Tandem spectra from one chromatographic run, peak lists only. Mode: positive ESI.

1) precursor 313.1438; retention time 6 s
ms2 = [(65.0399, 3), (67.0534, 2), (91.0551, 86), (137.1004, 4), (149.0229, 100), (165.1333, 5), (183.1035, 3), (205.0848, 27), (234.8886, 5), (239.0622, 3), (239.0797, 6), (246.9117, 3), (253.0368, 3), (295.2262, 18), (313.1415, 27)]

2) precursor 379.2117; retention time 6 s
ms2 = [(98.9761, 3), (119.0723, 3), (149.0238, 14), (154.9329, 8), (172.9423, 16), (196.9422, 6), (198.9602, 3), (214.9543, 100), (232.9657, 16), (249.0731, 4), (256.9654, 31), (257.0003, 8), (257.9678, 3), (258.9444, 7), (258.9607, 13), (274.9707, 6), (275.0137, 9), (276.9522, 8), (276.9733, 7), (318.9823, 4), (319.0036, 4), (379.2109, 4)]

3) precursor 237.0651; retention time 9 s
ms2 = [(71.9533, 4), (98.9759, 100), (114.9506, 2), (116.9680, 8), (116.9871, 9), (157.0567, 4), (158.9960, 49), (159.0340, 26), (177.0065, 18), (177.0423, 6), (177.0514, 3), (177.0817, 2), (195.0358, 7), (219.0178, 6), (219.0538, 12), (219.0917, 10)]

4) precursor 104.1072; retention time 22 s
ms2 = [(56.0504, 1), (58.0640, 26), (59.0720, 2), (60.0799, 35), (104.1032, 100)]

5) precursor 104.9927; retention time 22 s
ms2 = [(58.0681, 3), (59.0728, 5), (60.0832, 3), (61.0862, 9), (64.0177, 100), (104.9930, 44)]

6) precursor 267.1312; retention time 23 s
ms2 = [(67.0644, 2), (98.9229, 2), (104.1096, 6), (112.8982, 9), (114.8933, 30), (116.8903, 5), (150.9723, 1), (150.9871, 2), (166.9511, 25), (168.9486, 29), (184.9694, 3), (206.9481, 2), (206.9808, 10), (207.1157, 5), (249.0289, 13), (250.1046, 29), (250.1266, 1), (250.1456, 3), (250.2014, 3), (267.1311, 100)]

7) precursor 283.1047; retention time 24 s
ms2 = [(69.0712, 1), (80.9715, 2), (81.0718, 1), (96.9209, 1), (96.9555, 2), (99.0787, 1), (102.9680, 3), (112.8975, 2), (114.9608, 21), (118.8878, 6), (122.9264, 1), (136.9451, 3), (157.0613, 2), (162.9948, 3), (171.0204, 4), (184.9828, 2), (197.1171, 2), (201.0726, 6), (213.1375, 3), (227.1364, 1), (265.1847, 2), (283.1039, 100)]

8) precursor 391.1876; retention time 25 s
ms2 = [(112.8955, 62), (136.9400, 12), (149.0231, 4), (210.8712, 4), (234.9178, 2), (292.8753, 83), (308.8521, 3), (391.1859, 100)]

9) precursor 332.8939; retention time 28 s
ms2 = [(136.9406, 100), (234.1803, 3), (234.9184, 71), (332.8956, 19)]

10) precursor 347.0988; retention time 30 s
ms2 = [(120.9672, 100), (287.0780, 82), (293.1873, 3), (329.2123, 4), (347.0981, 39)]

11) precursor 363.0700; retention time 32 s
ms2 = [(136.9406, 100), (303.0509, 32), (318.9425, 3)]

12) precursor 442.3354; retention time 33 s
ms2 = [(59.0522, 14), (117.0898, 15), (133.0826, 3), (175.1346, 15), (233.1720, 12), (251.1881, 2), (291.2153, 5), (327.1967, 6), (425.3078, 100), (442.3352, 92)]

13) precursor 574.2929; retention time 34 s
ms2 = [(104.1083, 3), (119.0845, 1), (160.1290, 1), (177.1194, 1), (184.0707, 1), (348.0894, 1), (415.2002, 1), (415.2448, 1), (426.1333, 2), (453.1512, 1), (454.1477, 1), (454.1718, 1), (454.1928, 1), (473.1526, 1), (513.1683, 1), (513.1843, 1), (514.1821, 19), (515.2135, 19), (528.1315, 1), (556.2936, 1), (557.3799, 2), (574.2873, 100)]

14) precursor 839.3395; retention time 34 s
ms2 = [(425.1357, 26), (453.1668, 100), (839.3390, 10)]

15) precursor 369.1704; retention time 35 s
ms2 = [(105.0697, 100), (119.0511, 12), (185.0987, 10), (267.1194, 24), (309.1690, 77), (351.1881, 79)]

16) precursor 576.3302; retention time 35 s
ms2 = [(104.1041, 1), (119.0292, 7), (161.0734, 8), (162.0697, 2), (162.1147, 10), (184.0722, 31), (453.1709, 12), (476.2299, 1), (514.1757, 13), (516.1708, 9), (516.2045, 3), (517.2156, 16), (558.3000, 11), (558.3224, 20), (559.4195, 3), (576.3260, 100)]

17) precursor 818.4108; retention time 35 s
ms2 = [(119.0854, 11), (135.0802, 3), (281.1382, 5), (387.1787, 24), (404.2054, 14), (415.2110, 100), (432.2373, 50), (818.4083, 19)]

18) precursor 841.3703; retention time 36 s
ms2 = [(425.1340, 9), (426.1381, 13), (427.1350, 22), (453.1643, 42), (454.1692, 60), (455.1671, 100)]

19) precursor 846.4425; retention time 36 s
ms2 = [(119.0858, 13), (135.0804, 4), (281.1381, 10), (295.1169, 2), (397.1982, 2), (415.2094, 100), (432.2361, 41), (846.4387, 16)]

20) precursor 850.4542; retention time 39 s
ms2 = [(119.0863, 19), (120.0900, 16), (136.0828, 5), (281.1384, 11), (282.1436, 6), (415.2129, 55), (416.2158, 100), (417.2173, 94), (418.2182, 60), (419.2260, 27), (432.2448, 24), (433.2411, 46), (434.2436, 46), (435.2479, 43), (436.2148, 8), (436.2520, 9), (437.1861, 5), (438.2038, 6), (453.1677, 12), (454.1765, 7), (455.1576, 5), (850.4481, 68)]

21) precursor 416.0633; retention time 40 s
ms2 = [(91.0557, 2), (119.0865, 100), (120.0898, 59), (135.0808, 7), (136.0845, 4), (282.1432, 2)]

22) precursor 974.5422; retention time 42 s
ms2 = [(184.0746, 4), (524.3058, 3), (542.3232, 92), (559.3278, 2), (560.3330, 100), (974.5387, 16)]

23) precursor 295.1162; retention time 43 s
ms2 = [(67.0566, 5), (79.0557, 4), (81.0350, 5), (81.0711, 5), (91.0550, 4), (93.0712, 5), (95.0500, 3), (95.0867, 3), (105.0707, 3), (107.0858, 4), (121.1018, 4), (133.0648, 5), (133.1018, 3), (135.1172, 5), (147.1164, 3), (151.1117, 12), (161.1328, 5), (179.1430, 20), (231.2094, 4), (241.1955, 3), (259.2061, 4), (277.2164, 100)]

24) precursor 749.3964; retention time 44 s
ms2 = [(453.1667, 100), (454.1692, 7), (455.1685, 15), (731.3828, 2), (749.3887, 25)]

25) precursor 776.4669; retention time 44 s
ms2 = [(119.0864, 9), (135.0805, 2), (281.1390, 5), (415.2113, 100), (432.2379, 38), (453.1681, 5), (454.1692, 9), (455.1686, 14), (456.1719, 13), (776.4680, 5)]

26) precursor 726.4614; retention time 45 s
ms2 = [(119.0860, 13), (135.0807, 5), (277.2146, 5), (281.1389, 7), (295.2269, 10), (415.2105, 100), (432.2366, 37), (726.4539, 7)]

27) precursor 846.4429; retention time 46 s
ms2 = [(119.0863, 10), (135.0807, 3), (281.1382, 7), (415.2105, 100), (432.2373, 32), (846.4394, 11)]

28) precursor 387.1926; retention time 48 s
ms2 = [(83.0509, 6), (105.0710, 2), (175.0159, 27), (227.0449, 4), (231.0816, 6), (257.0572, 4), (258.0602, 3), (275.0660, 8), (313.1195, 15), (314.1243, 51), (330.0826, 2), (331.1307, 82), (369.1774, 2), (370.1853, 85), (387.1931, 100)]

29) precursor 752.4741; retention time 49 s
ms2 = [(119.0860, 12), (135.0806, 3), (281.1385, 7), (303.2308, 3), (415.2119, 100), (432.2376, 20), (752.4633, 3)]

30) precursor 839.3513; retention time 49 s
ms2 = [(416.2171, 3), (425.1456, 62), (425.2130, 3), (425.2379, 3), (453.1674, 100), (454.1743, 5), (455.1495, 3), (717.3747, 3), (779.4154, 2), (839.3403, 25)]

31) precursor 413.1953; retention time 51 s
ms2 = [(81.0367, 2), (105.0715, 6), (111.0447, 3), (119.0876, 10), (129.0543, 4), (133.0657, 91), (135.0790, 2), (151.0785, 5), (156.0912, 2), (169.0973, 3), (263.1257, 6), (263.1455, 4), (279.1243, 48), (335.2007, 7), (353.2274, 4), (378.2233, 2), (393.4437, 3), (395.1929, 4), (396.2173, 4), (396.3109, 11), (413.1941, 100)]

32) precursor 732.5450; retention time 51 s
ms2 = [(117.0924, 3), (175.1335, 4), (233.1746, 2), (291.2155, 2), (317.2071, 4), (318.2123, 3), (318.2359, 3), (369.1805, 3), (415.2112, 9), (416.2140, 2), (417.2131, 2), (432.2280, 2), (437.1931, 22), (438.1960, 32), (453.1619, 1), (454.1633, 1), (612.1557, 5), (672.0764, 2), (672.1870, 3), (715.5103, 9), (715.5387, 4), (732.5442, 100)]

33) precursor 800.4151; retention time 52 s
ms2 = [(119.0858, 11), (135.0816, 3), (281.1384, 7), (313.1201, 13), (369.1816, 58), (386.2102, 26), (397.2003, 2), (415.2111, 100), (432.2370, 29), (453.1659, 5), (454.1663, 5), (800.4102, 26)]

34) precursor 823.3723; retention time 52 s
ms2 = [(407.1314, 5), (407.1746, 7), (407.1956, 3), (408.1287, 6), (408.1493, 3), (408.1788, 17), (408.2787, 4), (409.1741, 69), (409.2417, 8), (415.2083, 2), (416.2263, 3), (437.1938, 100), (438.1975, 16), (439.2012, 8), (453.1629, 64), (454.1727, 36), (455.1659, 57), (616.1856, 3), (823.3769, 58)]

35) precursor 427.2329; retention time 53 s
ms2 = [(59.0636, 28), (119.0884, 3), (133.0894, 1), (284.1961, 7), (349.1844, 12), (365.2123, 3), (367.2515, 3), (410.3176, 19), (410.3399, 2), (427.2344, 100)]

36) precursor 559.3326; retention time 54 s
ms2 = [(59.0647, 11), (89.0589, 7), (102.1276, 2), (133.0878, 5), (134.0886, 4), (177.1129, 7), (231.0526, 5), (333.3443, 4), (359.1822, 1), (415.2597, 2), (416.2439, 5), (416.2645, 7), (421.2199, 2), (453.1714, 17), (499.1205, 3), (499.1671, 9), (499.2109, 30), (503.1773, 7), (541.2808, 7), (542.3910, 24), (542.4128, 8), (559.3320, 100)]

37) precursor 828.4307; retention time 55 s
ms2 = [(119.0858, 18), (135.0822, 2), (207.1011, 3), (247.1276, 2), (263.1288, 18), (397.2008, 93), (414.2280, 100), (415.2112, 30), (422.2077, 2), (432.2350, 12), (454.1750, 3), (460.2689, 7), (768.2274, 2), (828.4355, 26)]

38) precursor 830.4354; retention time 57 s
ms2 = [(119.0854, 14), (135.0782, 3), (281.1411, 11), (295.1173, 2), (343.1290, 10), (397.2028, 5), (398.2014, 5), (399.1957, 60), (414.2230, 3), (415.2128, 100), (416.2018, 5), (416.2276, 29), (418.1767, 3), (429.2253, 5), (432.2393, 47), (437.1886, 4), (488.2622, 5), (616.1805, 3), (617.1860, 3), (794.5256, 2), (830.4337, 38)]

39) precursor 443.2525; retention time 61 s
ms2 = [(59.0632, 14), (59.0733, 3), (100.1141, 3), (119.0891, 4), (147.1198, 6), (264.1528, 4), (321.2449, 5), (365.1716, 4), (383.1225, 4), (383.2026, 2), (383.2372, 2), (398.1895, 9), (407.2827, 4), (443.2542, 100)]

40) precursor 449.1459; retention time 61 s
ms2 = [(57.0739, 4), (83.0452, 2), (133.0638, 2), (147.1160, 3), (163.0137, 4), (260.9917, 6), (261.0139, 2), (271.2034, 2), (337.0262, 44), (391.1611, 2), (393.0883, 87), (449.1486, 100)]

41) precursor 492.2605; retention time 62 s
ms2 = [(59.0620, 4), (86.0972, 4), (88.1145, 27), (104.1071, 4), (124.9979, 8), (184.0732, 76), (251.0397, 8), (251.0496, 5), (307.1129, 31), (353.1849, 13), (363.1689, 77), (372.2058, 4), (419.2316, 42), (432.1653, 6), (439.3125, 6), (457.3464, 6), (474.2839, 23), (474.3130, 13), (475.2239, 8), (475.2422, 20), (475.2950, 100), (475.3306, 7)]

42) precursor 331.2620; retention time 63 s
ms2 = [(79.0571, 3), (91.0555, 76), (92.0588, 49), (119.0891, 3), (121.0294, 5), (131.0849, 3), (149.0234, 100), (150.0271, 66), (159.1237, 4), (175.1479, 4), (205.0872, 26), (206.0873, 47), (215.1792, 3), (239.0714, 3), (240.0794, 12), (272.2037, 5), (295.2302, 14), (296.2239, 11), (313.1385, 4), (313.2464, 5), (314.1464, 100), (331.2636, 84)]

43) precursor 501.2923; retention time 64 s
ms2 = [(59.0616, 50), (119.0848, 14), (415.2038, 82), (441.1229, 100)]

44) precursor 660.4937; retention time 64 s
ms2 = [(57.0760, 1), (89.0592, 6), (133.0860, 2), (177.1106, 3), (265.1714, 1), (274.2840, 2), (309.1987, 4), (503.2984, 9), (556.2640, 15), (600.2704, 1), (619.1567, 10), (643.4388, 12), (660.4844, 100)]

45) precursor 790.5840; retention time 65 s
ms2 = [(59.0520, 1), (117.0921, 5), (175.1324, 2), (233.1744, 5), (274.2723, 2), (291.2209, 1), (421.1956, 2), (421.2059, 1), (453.1745, 1), (494.3231, 5), (616.1577, 3), (616.1908, 6), (631.1687, 2), (712.2031, 2), (773.5453, 16), (773.5789, 4), (790.5914, 100)]

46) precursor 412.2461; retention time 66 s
ms2 = [(55.0594, 10), (88.1126, 13), (95.0487, 13), (100.1134, 100), (101.0590, 20), (117.0673, 10), (199.1174, 26), (206.1580, 7), (245.1041, 21), (245.1153, 21), (249.0797, 21), (261.1458, 7), (267.2109, 22), (377.1911, 53), (377.2658, 40), (377.2907, 26), (377.3064, 35), (395.1010, 41), (395.2670, 9), (395.3147, 9), (395.3329, 18), (412.2422, 63)]

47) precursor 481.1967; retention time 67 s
ms2 = [(184.0720, 5), (256.9887, 3), (257.0125, 5), (298.0799, 4), (338.9796, 8), (343.1773, 4), (343.1996, 6), (361.1297, 6), (421.1281, 5), (421.2123, 16), (421.2231, 3), (425.1062, 5), (463.2976, 9), (481.2025, 100)]

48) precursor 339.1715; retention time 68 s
ms2 = [(98.9771, 76), (129.0690, 26), (158.9976, 100), (159.0327, 24), (159.1331, 11), (177.0041, 35), (177.0134, 11), (177.0461, 15), (177.0883, 23), (219.0177, 82), (219.0547, 27), (227.0462, 27), (227.0566, 10), (237.0289, 20), (256.9628, 37), (260.9527, 11), (279.0400, 29), (279.0772, 18), (283.1090, 95), (293.1890, 11), (321.2238, 12), (339.1706, 43)]

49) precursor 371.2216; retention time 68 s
ms2 = [(59.0627, 100), (59.0706, 19), (125.1032, 10), (129.0688, 8), (142.0777, 5), (145.0987, 8), (151.0756, 17), (157.0984, 9), (173.1296, 9), (175.0256, 6), (185.1311, 9), (203.0803, 6), (203.1397, 19), (221.1462, 24), (241.0609, 7), (259.1859, 4), (268.2606, 40), (293.1769, 4), (300.1975, 24), (310.2164, 8), (343.2977, 8), (353.2495, 13)]

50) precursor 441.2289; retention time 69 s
ms2 = [(59.0644, 17), (59.0725, 8), (90.0620, 15), (119.0912, 17), (133.0710, 9), (133.0877, 16), (172.9391, 53), (177.1109, 10), (178.1143, 14), (186.1989, 4), (260.9566, 4), (278.9640, 9), (283.1707, 32), (284.1698, 9), (284.1773, 25), (284.1864, 13), (290.1496, 13), (320.9709, 5), (339.2298, 14), (381.2506, 23), (424.2140, 5), (424.3317, 100)]

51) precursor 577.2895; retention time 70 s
ms2 = [(59.0621, 9), (104.1095, 3), (184.0750, 3), (225.0948, 2), (234.1970, 2), (278.2215, 5), (419.1700, 3), (419.1868, 10), (448.2583, 3), (456.9808, 3), (457.1498, 3), (460.2526, 2), (517.0843, 3), (517.2852, 5), (517.3062, 5), (519.3060, 2), (519.3223, 2), (537.3045, 3), (559.3719, 5), (560.3621, 3), (560.3860, 14), (577.2966, 100)]

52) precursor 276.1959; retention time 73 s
ms2 = [(186.0915, 2), (227.1277, 2), (228.1399, 7), (242.1552, 22), (243.1636, 17), (258.1842, 100), (276.1960, 75)]

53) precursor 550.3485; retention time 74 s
ms2 = [(86.0988, 1), (91.0548, 1), (104.1087, 4), (119.0507, 2), (119.0858, 4), (131.0096, 1), (161.0147, 1), (184.0756, 1), (265.1072, 2), (311.2719, 2), (361.2753, 5), (367.2843, 5), (399.1875, 3), (447.2433, 3), (447.2676, 1), (477.2130, 3), (487.2453, 1), (491.2741, 29), (491.3090, 1), (503.1904, 1), (533.2523, 15), (550.3481, 100)]

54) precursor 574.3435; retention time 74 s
ms2 = [(86.0979, 1), (104.1087, 4), (119.0804, 1), (119.0942, 3), (131.0067, 1), (149.0252, 1), (161.0154, 4), (185.0762, 1), (205.0929, 5), (267.0915, 2), (279.1608, 8), (385.2727, 10), (415.2199, 7), (507.2446, 2), (515.2761, 31), (543.2993, 4), (574.3494, 100)]

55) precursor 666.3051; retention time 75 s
ms2 = [(104.1063, 4), (184.0738, 6), (282.0486, 2), (296.0554, 1), (367.1931, 18), (503.1572, 1), (503.1809, 2), (503.1994, 2), (520.3432, 11), (547.2310, 3), (550.2610, 9), (606.2846, 34), (606.3380, 1), (666.3072, 100)]

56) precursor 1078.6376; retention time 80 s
ms2 = [(499.2023, 1), (499.2309, 2), (500.2167, 1), (502.3380, 1), (520.3367, 13), (534.3641, 2), (542.3182, 1), (544.3314, 6), (544.3523, 5), (545.3248, 1), (545.3478, 1), (558.2962, 10), (558.3359, 1), (559.2639, 1), (559.2941, 13), (566.3246, 2), (624.4521, 1), (1062.6338, 1), (1063.6740, 21), (1069.6853, 2), (1070.6978, 2), (1078.6305, 100)]

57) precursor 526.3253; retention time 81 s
ms2 = [(104.1081, 11), (133.0970, 3), (161.0220, 2), (227.2054, 2), (287.2682, 2), (327.2031, 3), (337.2681, 11), (343.2768, 2), (385.2738, 21), (423.2527, 14), (467.2734, 100), (508.2812, 11), (508.2998, 4)]

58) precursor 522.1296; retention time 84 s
ms2 = [(86.0971, 5), (104.1073, 28), (105.1100, 10), (124.9993, 6), (184.0730, 100), (185.0762, 43), (186.0775, 24), (339.2793, 4), (445.2607, 3), (503.3343, 8), (504.3347, 55)]

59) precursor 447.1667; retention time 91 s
ms2 = [(98.9747, 2), (113.0000, 3), (259.0162, 9), (267.1644, 74), (285.1723, 43), (327.1821, 40), (345.1983, 11), (345.2243, 4), (387.2155, 2), (387.2332, 5), (387.2491, 3), (387.2650, 4), (391.1062, 3), (391.1164, 8), (447.1705, 100)]

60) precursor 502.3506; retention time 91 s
ms2 = [(86.0994, 1), (89.0625, 1), (104.1081, 2), (131.0076, 1), (133.0877, 1), (165.0910, 1), (177.1111, 1), (247.2044, 1), (291.2325, 2), (313.2724, 10), (319.2812, 4), (359.2066, 4), (399.2478, 2), (443.2743, 29), (485.3488, 13), (502.3492, 100)]

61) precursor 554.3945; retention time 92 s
ms2 = [(104.1080, 3), (184.0734, 24), (478.3290, 6), (496.3398, 100), (554.3914, 12)]

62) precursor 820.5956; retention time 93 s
ms2 = [(89.0601, 1), (133.0848, 2), (177.1110, 1), (184.0713, 1), (459.2437, 1), (496.3365, 7), (497.3193, 1), (518.3200, 13), (519.3266, 1), (520.3113, 1), (534.2726, 1), (544.1206, 1), (635.3850, 12), (802.4946, 1), (803.5857, 2), (818.3607, 1), (820.6008, 100)]

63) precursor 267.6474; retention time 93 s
ms2 = [(55.0624, 11), (56.9647, 17), (81.0703, 8), (86.0953, 16), (98.9836, 35), (104.1085, 57), (112.9937, 38), (118.9211, 78), (124.9971, 87), (135.9236, 37), (136.9314, 36), (136.9430, 12), (154.9400, 15), (162.9480, 58), (166.0608, 4), (180.9569, 43), (184.0723, 100), (192.9531, 54), (195.0629, 4), (222.0266, 18), (240.0943, 29), (240.1109, 9)]

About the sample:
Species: Rattus norvegicus
Time: 52 weeks of diet
Treatment: caloric restriction 40%
Genotype: low capacity runner
Material: plasma
Feeding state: Fed
Method: reversed phase LC-QTOF
Study: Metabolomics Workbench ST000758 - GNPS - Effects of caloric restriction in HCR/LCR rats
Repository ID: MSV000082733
